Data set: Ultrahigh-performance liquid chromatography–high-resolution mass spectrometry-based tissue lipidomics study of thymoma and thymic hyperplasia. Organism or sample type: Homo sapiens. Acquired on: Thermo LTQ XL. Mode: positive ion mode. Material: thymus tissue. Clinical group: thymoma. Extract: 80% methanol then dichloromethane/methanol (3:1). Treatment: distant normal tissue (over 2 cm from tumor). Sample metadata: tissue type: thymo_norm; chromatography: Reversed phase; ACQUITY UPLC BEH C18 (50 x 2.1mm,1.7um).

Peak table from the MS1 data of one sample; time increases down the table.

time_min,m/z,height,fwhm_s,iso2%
15.62,103.869,1.3e4,7,-
15.62,911.727,8.4e3,10,-
15.62,927.700,3.5e3,11,-
15.62,814.671,3.2e3,10,-
15.62,684.646,2.5e3,10,-
15.64,560.574,2.3e4,6,-
15.64,824.730,7.7e3,12,-
15.64,798.689,7.6e3,44,-
15.64,103.980,3.5e3,5,-
15.64,577.601,3.3e3,6,-
15.64,608.595,3.2e3,10,-
15.64,284.294,2.7e3,18,-
15.66,788.672,9.3e3,24,-
15.66,762.657,9.1e3,19,-
15.66,865.764,8.6e3,40,-
15.66,881.760,8.1e3,11,-
15.66,665.689,8.0e3,8,-
15.66,937.742,6.3e3,10,-
15.66,534.558,6.1e3,5,-
15.66,198.673,5.1e3,9,-
15.66,106.759,4.6e3,6,-
15.66,967.813,4.3e3,39,-
15.66,586.588,4.1e3,6,-
15.66,691.704,3.6e3,5,-
15.66,268.299,3.4e3,5,-
15.66,851.749,3.3e3,44,-
15.66,610.181,3.0e3,42,-
15.66,972.782,2.7e3,13,-
15.66,196.154,2.5e3,26,-
15.66,639.673,2.4e3,4,-
15.67,698.626,5.1e3,21,-
15.67,912.729,4.4e3,9,-
15.67,158.963,4.0e3,36,-
15.67,938.781,2.7e3,14,-
15.67,197.153,2.5e3,8,-
15.67,995.844,2.5e3,16,-
15.69,842.719,4.5e3,6,-
15.69,814.688,4.4e3,12,-
15.69,840.688,4.1e3,16,-
15.69,112.050,3.7e3,87,-
